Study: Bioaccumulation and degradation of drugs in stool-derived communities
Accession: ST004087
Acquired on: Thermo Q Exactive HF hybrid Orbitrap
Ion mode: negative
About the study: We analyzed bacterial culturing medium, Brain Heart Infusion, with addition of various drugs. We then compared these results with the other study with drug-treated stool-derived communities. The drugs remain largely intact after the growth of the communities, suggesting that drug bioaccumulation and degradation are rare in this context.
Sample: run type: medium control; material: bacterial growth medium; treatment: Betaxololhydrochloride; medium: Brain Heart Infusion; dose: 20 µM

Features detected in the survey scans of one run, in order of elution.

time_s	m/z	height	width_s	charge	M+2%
105	458.146	6.9e5	3	-	-
105	201.088	6.4e5	5	-	-
105	329.135	6.4e5	5	-	-
105	139.050	4.4e5	3	-	-
105	411.153	4.1e5	3	-	-
105	364.067	3.4e5	3	-	-
105	350.051	3.1e5	4	-	-
105	305.042	3.0e5	4	-	-
105	490.195	2.9e5	3	-	-
105	263.104	2.5e5	4	-	-
105	201.034	2.3e5	4	-	-
105	441.200	2.1e5	3	-	-
105	403.129	1.8e5	2	1	-
105	453.072	1.8e5	3	-	-
105	310.552	1.7e5	4	-	-
105	297.055	1.5e5	3	-	-
105	175.024	1.3e5	3	-	-
105	241.112	1.3e5	2	-	-
105	239.015	1.3e5	2	-	-
106	411.225	5.1e5	6	-	-
106	474.094	4.3e5	3	-	-
106	136.991	4.3e5	7	-	-
106	540.176	3.7e5	3	-	-
106	526.227	3.3e5	3	-	-
106	413.168	3.0e5	3	-	-
106	247.039	2.5e5	3	-	-
106	328.151	1.8e5	8	-	-
106	267.010	1.6e5	12	-	-
106	212.070	1.6e5	3	-	-
106	116.542	1.5e5	3	-	-
106	281.026	1.5e5	16	-	-
106	321.109	8.8e5	2	-	-
106	291.099	8.7e5	3	-	-
106	358.145	3.9e5	5	-	-
106	267.060	3.7e5	4	-	-
106	279.060	1.6e5	4	-	-
107	190.072	2.4e5	3	-	-
107	373.123	2.3e5	3	-	-
107	202.018	1.7e5	3	-	-
107	341.085	1.3e5	3	-	-
107	362.092	3.4e5	6	-	-
107	336.120	2.0e5	3	-	-
107	425.143	1.6e5	4	-	-
107	159.046	1.3e5	3	-	-
107	290.115	6.5e5	3	1	-
107	348.178	6.3e5	3	1	-
107	356.121	5.0e5	4	1	-
107	174.023	1.9e5	4	-	-
107	378.124	1.5e5	2	-	-
108	360.178	3.7e5	3	-	-
108	362.193	2.1e5	3	-	-
108	453.211	1.4e5	4	-	-
108	113.035	1.4e6	2	-	-
108	328.188	9.5e5	6	-	-
108	162.042	4.5e5	3	-	-
108	158.045	2.3e5	6	-	-
108	338.110	1.8e5	3	-	-
108	404.183	1.4e5	4	-	-
108	158.056	1.3e5	3	-	-
109	146.938	1.1e6	30	-	-
109	186.113	1.0e6	5	-	-
109	165.078	6.7e5	3	-	-
109	250.057	2.8e5	3	-	-
109	204.051	2.3e5	3	-	-
109	294.028	2.3e5	4	-	-
109	114.019	1.9e5	5	-	-
109	211.083	1.4e5	3	-	-
109	282.156	2.1e5	2	-	-
109	350.143	1.8e5	3	-	-
109	262.091	1.5e5	3	-	-
110	342.106	8.4e5	4	1	-
110	309.101	2.5e5	3	-	-
110	184.074	2.4e5	3	-	-
110	212.104	1.6e5	3	-	-
110	233.078	1.3e5	3	-	-
110	143.046	1.0e6	4	-	-
110	241.083	5.6e5	4	1	-
110	245.078	5.4e5	3	-	-
110	319.078	2.7e5	3	-	-
110	224.114	2.6e5	3	-	-
110	102.948	2.3e5	12	-	-
110	184.061	7.9e5	4	1	-
110	169.061	1.6e5	4	-	-
111	425.241	1.1e6	9	1	-
111	101.024	5.5e5	2	-	-
111	298.055	1.6e5	3	-	-
111	197.056	1.7e5	4	-	-
112	99.044	5.5e5	4	-	-
112	313.114	3.6e5	3	-	-
112	215.049	3.1e5	4	-	-
112	261.088	2.7e5	3	-	-
112	323.098	2.0e5	3	-	-
112	154.062	1.6e5	3	-	-
112	174.933	1.5e5	5	-	-
112	173.104	1.3e5	9	-	-
112	745.358	8.4e5	4	1	15
112	101.024	8.0e5	11	-	-
112	275.039	5.7e5	4	1	-
112	229.119	5.1e5	9	-	-
112	61.987	5.1e5	3	-	-
112	245.114	3.2e5	4	-	-
112	209.104	2.5e5	3	-	-
112	273.146	2.1e5	6	-	-
112	216.087	2.1e5	5	-	-
112	82.953	1.6e5	3	-	-
112	485.262	1.6e5	4	1	-
112	101.004	1.5e5	6	-	-
112	341.108	1.4e5	7	-	-
113	200.056	3.4e5	4	-	-
114	112.964	2.0e5	5	-	-
114	352.152	1.6e5	5	-	-
114	455.168	1.5e5	5	-	-
114	356.256	1.4e6	3	1	-
114	191.002	1.1e6	4	1	-
114	124.062	8.5e5	3	-	-
114	164.057	7.6e5	3	-	-
114	174.077	4.2e5	6	-	-
114	338.099	2.3e5	3	-	-
114	326.092	1.8e5	2	-	-
114	350.130	1.3e5	4	-	-
114	602.253	1.3e5	8	-	-
114	336.120	1.3e6	3	1	-
114	389.157	9.4e5	5	1	-
114	231.044	9.3e5	11	-	-
114	588.269	7.2e5	3	1	-
114	426.150	6.5e5	4	1	-
114	389.097	6.3e5	3	1	-
114	551.216	5.8e5	2	1	-
114	518.226	5.6e5	2	-	-
114	209.049	4.9e5	3	-	-
114	348.133	4.8e5	4	-	-
114	519.210	3.9e5	2	1	-
114	375.152	3.5e5	3	-	-
114	124.040	3.1e5	28	-	-
114	437.157	2.1e5	4	-	-
114	265.065	1.9e5	7	-	-
114	396.118	1.6e5	3	-	-
114	331.022	1.6e5	17	-	-
114	566.226	1.6e5	2	-	-
114	625.321	1.5e5	3	-	-
114	349.013	1.5e5	6	-	-
114	366.131	1.4e5	2	-	-
114	419.113	1.4e5	2	-	-
115	271.145	4.2e5	3	-	-
115	566.283	2.3e5	4	-	-
115	313.079	2.0e5	3	-	-
115	173.002	1.3e5	5	-	-
115	427.137	9.4e5	2	1	-
115	285.084	3.1e5	3	-	-
115	514.198	2.0e5	3	-	-
115	584.367	1.6e5	3	-	-
115	267.010	1.5e5	11	-	-
115	383.078	1.3e5	2	-	-
115	216.051	1.3e5	12	-	-
116	265.019	1.2e6	3	-	-
116	361.162	8.5e5	5	1	22
116	152.023	6.5e5	3	-	-
116	429.145	5.8e5	3	1	-
116	132.056	4.5e5	3	-	-
116	175.024	4.4e5	7	-	-
116	353.068	4.0e5	2	-	-
116	303.060	3.8e5	2	-	-
116	441.199	3.5e5	3	1	-
116	296.957	2.7e5	3	-	-
116	108.019	2.5e5	3	-	-
116	214.022	2.5e5	2	-	-
116	370.199	1.8e5	3	-	-
116	351.093	1.4e5	5	-	-
116	191.019	1.4e6	16	-	-
116	263.081	1.1e6	5	-	-
116	228.101	7.2e5	4	-	-
116	157.036	7.0e5	3	-	-
116	172.097	6.7e5	4	-	-
116	425.204	3.9e5	4	-	-
116	505.267	3.0e5	3	-	-
116	404.183	2.8e5	3	-	-
116	113.803	2.5e5	4	-	-
116	113.806	2.2e5	3	-	-
116	385.148	2.2e5	2	-	-
116	552.199	2.1e5	3	-	-
116	271.111	1.8e5	4	-	-
116	194.012	1.7e5	5	-	-
116	262.120	1.6e5	6	-	-
116	273.109	1.6e5	4	-	-
116	498.290	1.4e5	4	-	-
116	590.226	1.4e5	3	-	-
116	328.115	1.3e5	4	-	-
117	152.986	1.1e6	3	-	-
117	116.071	9.2e5	15	-	-
117	466.148	4.6e5	3	-	-
117	311.065	2.7e5	5	-	-
117	477.197	2.1e5	4	-	-
117	135.970	2.0e5	10	-	-
117	303.120	2.0e5	5	-	-
117	228.069	2.0e5	4	-	-
117	416.204	1.9e5	5	-	-
117	226.145	1.8e5	3	-	-
117	232.119	1.6e5	5	-	-
117	112.040	1.3e5	8	-	-
117	248.079	1.3e5	4	-	-
